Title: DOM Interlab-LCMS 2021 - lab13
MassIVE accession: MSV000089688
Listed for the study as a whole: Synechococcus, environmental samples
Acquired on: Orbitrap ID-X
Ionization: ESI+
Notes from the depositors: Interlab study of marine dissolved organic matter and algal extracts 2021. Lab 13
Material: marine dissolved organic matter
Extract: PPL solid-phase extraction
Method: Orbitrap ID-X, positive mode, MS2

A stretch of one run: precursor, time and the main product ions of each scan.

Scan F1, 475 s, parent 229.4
>25%: [83.2,93.2,111.2,133.2,137.2,139.2,155.3,161.3,171.3,179.3]

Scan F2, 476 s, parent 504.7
>25%: [173.5,277.2,377.5,437.6,437.6,455.6,469.6,487.7,504.7,504.8]

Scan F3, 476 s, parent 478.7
>25%: [415.6,429.6,443.6,443.6,447.6,461.6,461.7,478.7,478.7,478.8]

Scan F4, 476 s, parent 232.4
>25%: [137.2,165.3,197.3]
5-25%: [95.2,109.2,119.2,123.2,169.3,183.3,215.3]

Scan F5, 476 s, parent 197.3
>25%: [123.2,137.2,165.3]
5-25%: [67.1,93.2,95.2,109.2,119.2,147.2,197.3]

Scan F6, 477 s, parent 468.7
>25%: [373.5,387.6,401.6,415.6,419.5,419.6,433.6,433.6,451.6,451.6]

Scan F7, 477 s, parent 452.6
>25%: [357.5,375.5,389.5,403.5,417.6,417.6,435.6,435.6,452.6,452.7]

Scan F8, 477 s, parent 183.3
>25%: [95.2,137.2,155.3]
5-25%: [55.1,67.1,109.2,119.2,123.2,165.3,183.3]

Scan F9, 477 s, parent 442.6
>25%: [317.4,335.4,349.5,367.5,377.5,377.5,395.5,409.6,409.6,427.6]

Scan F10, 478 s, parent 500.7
>25%: [173.5,407.5,417.6,421.6,435.6,435.6,453.6,453.6,467.6,467.7]

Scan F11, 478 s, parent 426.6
>25%: [331.5,349.5,359.5,373.5,377.5,377.5,391.5,391.6,409.6,409.6]

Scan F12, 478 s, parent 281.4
>25%: [147.2,161.3,175.3,189.3,203.3,221.3,239.4,249.4,281.4]
5-25%: [235.4]

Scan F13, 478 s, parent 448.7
>25%: [371.5,381.5,385.5,417.6,431.6,431.6,448.6,448.6,448.7,448.7]

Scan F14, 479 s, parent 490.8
>25%: [110.2,472.8,490.8]
5-25%: [416.7,473.8]
<5%: [111.2,173.5,417.7,454.7,462.8]

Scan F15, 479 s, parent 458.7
>25%: [331.4,345.5,349.5,363.5,381.5,391.5,409.6,423.6,423.6,441.6]

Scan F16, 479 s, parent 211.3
>25%: [95.1,137.2,151.3,179.3]
5-25%: [91.1,93.2,97.2,105.2,119.2,133.2]

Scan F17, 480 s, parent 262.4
>25%: [155.2,167.3,213.3]
5-25%: [109.2,111.2,127.2,153.2,163.2,171.3,195.3]

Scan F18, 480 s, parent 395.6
>25%: [257.4,317.5,345.5,347.5,361.5,377.5,379.5,379.6,395.5,395.6]

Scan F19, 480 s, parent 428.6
>25%: [303.4,317.5,335.5,363.5,377.5,381.5,381.5,395.5,395.6,413.6]

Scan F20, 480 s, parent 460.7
>25%: [406.7,460.7]
5-25%: [98.2,254.5,392.7,393.5,407.7,424.7,425.6]
<5%: [425.7]

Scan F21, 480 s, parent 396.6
>25%: [301.4,319.4,319.5,347.5,361.5,361.5,379.5,379.6,396.6,396.6]

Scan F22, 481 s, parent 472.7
>25%: [345.5,359.5,377.5,387.5,405.6,419.6,423.5,423.6,437.6,455.6]

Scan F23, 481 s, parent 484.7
>25%: [357.5,371.5,389.5,417.6,431.6,435.6,449.6,449.7,467.7,484.9]

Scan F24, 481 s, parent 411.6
>25%: [317.5,331.5,345.5,349.5,359.5,363.5,377.5,395.6,411.6,411.6]

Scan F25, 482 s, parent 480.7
>25%: [385.5,413.6,427.6,431.6,445.6,445.7,463.6,463.7,480.7,480.7]

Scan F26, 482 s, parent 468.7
>25%: [373.5,387.6,401.6,415.6,419.5,419.6,433.6,433.6,451.6,451.6]

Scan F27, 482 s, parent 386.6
>25%: [291.4,305.4,309.4,319.4,323.5,337.5,351.5,351.5,369.5,386.7]

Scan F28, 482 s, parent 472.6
>25%: [345.5,359.5,377.5,405.6,419.6,423.5,423.6,437.6,437.6,455.6]

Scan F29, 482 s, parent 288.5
>25%: [138.3,155.2,213.3]
5-25%: [107.2,125.2,173.5,195.3,209.4,241.3,273.4]

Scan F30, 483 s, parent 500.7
>25%: [405.6,433.6,433.6,447.6,447.6,451.6,452.6,465.6,465.7,483.7]

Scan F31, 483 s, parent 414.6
>25%: [181.3,319.4,337.5,347.5,365.5,365.5,379.5,379.6,397.5,397.6]

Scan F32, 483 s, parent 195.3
>25%: [93.2,107.2,119.2,121.2,135.2,135.3,137.2,159.3,177.3,195.3]

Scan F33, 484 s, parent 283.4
>25%: [107.2,113.2,123.2,181.3,191.3,205.3,223.4,225.3,265.4,283.4]

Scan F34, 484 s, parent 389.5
>25%: [125.2,155.2,217.3,341.5,389.5,389.6]
5-25%: [281.4,355.5,389.6,389.7]

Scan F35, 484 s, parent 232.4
>25%: [109.2,137.2,165.3,169.3,197.3,201.1,201.3]
5-25%: [113.2,155.3,215.3]

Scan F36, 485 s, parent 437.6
>25%: [343.5,371.5,375.6,389.5,403.6,405.6,421.6,421.6,437.6,437.6]

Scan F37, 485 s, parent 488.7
>25%: [393.5,407.5,421.6,421.6,435.6,435.6,439.6,453.6,453.7,488.8]

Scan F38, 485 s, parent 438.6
>25%: [343.5,361.5,371.5,375.6,389.5,403.6,421.6,421.6,438.6,438.6]

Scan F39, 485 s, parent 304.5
>25%: [177.3,237.3]
5-25%: [121.2,149.2,163.2,181.3,195.3,205.3,223.3,269.4]

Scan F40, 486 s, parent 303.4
>25%: [177.3,195.3,237.3]
5-25%: [121.2,163.2,181.3,205.3,223.3,269.4,303.5]

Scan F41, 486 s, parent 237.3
>25%: [121.2,163.2,177.3,237.3]
5-25%: [133.2,135.2,149.2,159.2,193.3,205.3]

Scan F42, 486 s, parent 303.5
>25%: [177.3,195.3,237.3]
5-25%: [121.2,163.2,181.3,205.3,223.3,269.4,303.5]

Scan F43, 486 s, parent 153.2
>25%: [153.2]
5-25%: [79.1,81.2,91.1,93.2,95.1,107.2,111.2,135.2,153.2]

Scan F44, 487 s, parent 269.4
>25%: [121.2,153.2,163.2,177.3,191.3,195.3,237.3]
5-25%: [205.3,209.3,269.4]

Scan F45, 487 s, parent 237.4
>25%: [121.2,163.2,177.3]
5-25%: [133.2,135.2,149.2,159.2,193.3,205.3,237.3]

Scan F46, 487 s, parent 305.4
>25%: [152.2,178.3,238.4,305.5,305.5]
5-25%: [134.2,166.3,196.3,245.4,287.4]

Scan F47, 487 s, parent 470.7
>25%: [375.5,403.5,403.6,407.6,421.6,421.6,435.6,435.6,453.6,453.7]

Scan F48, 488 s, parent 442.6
>25%: [109.2,169.3,349.5,377.5,377.5,395.5,395.6,409.6,409.6,427.6]

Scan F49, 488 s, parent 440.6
>25%: [345.5,373.5,377.5,391.5,405.6,405.6,408.6,423.6,423.6,440.6]

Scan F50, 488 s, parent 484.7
>25%: [391.5,391.6,419.5,419.6,433.6,437.6,437.6,451.6,451.6,469.7]

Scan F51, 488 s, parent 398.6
>25%: [289.4,303.4,321.5,331.4,335.5,349.5,363.5,363.5,381.5,381.6]

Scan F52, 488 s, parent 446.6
>25%: [301.4,319.4,333.5,337.5,347.5,351.5,379.5,397.5,411.6,446.7]

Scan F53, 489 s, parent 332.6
>25%: [332.6,332.6]
5-25%: [106.2,149.2,205.3,223.3,237.3,283.4,315.5,332.5]

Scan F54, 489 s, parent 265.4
>25%: [159.3,163.2,177.3,187.3,191.3,191.3,205.3,205.3,247.4,265.4]

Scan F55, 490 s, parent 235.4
>25%: [95.1,111.2,133.2,147.2,175.2,175.3,193.3,217.3,235.3,235.4]

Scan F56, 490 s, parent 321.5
>25%: [201.3,215.3,243.3,243.4,261.4,289.4,290.4,303.5,321.5,321.5]

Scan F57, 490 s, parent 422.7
>25%: [422.7]
5-25%: [327.5,359.5,373.5,387.5,387.6,391.5,405.6,405.6,422.6]

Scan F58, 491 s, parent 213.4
>25%: [109.2,121.2,137.2,149.3,177.3,195.3]
5-25%: [83.2,93.2,107.2,111.2]

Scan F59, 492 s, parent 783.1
>25%: [173.5,173.5]
5-25%: [167.2,177.3,205.6,327.2,427.0,433.6,731.1,783.1]

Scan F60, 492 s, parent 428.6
>25%: [303.4,317.5,321.5,335.5,363.5,381.5,381.5,395.6,413.6,413.6]
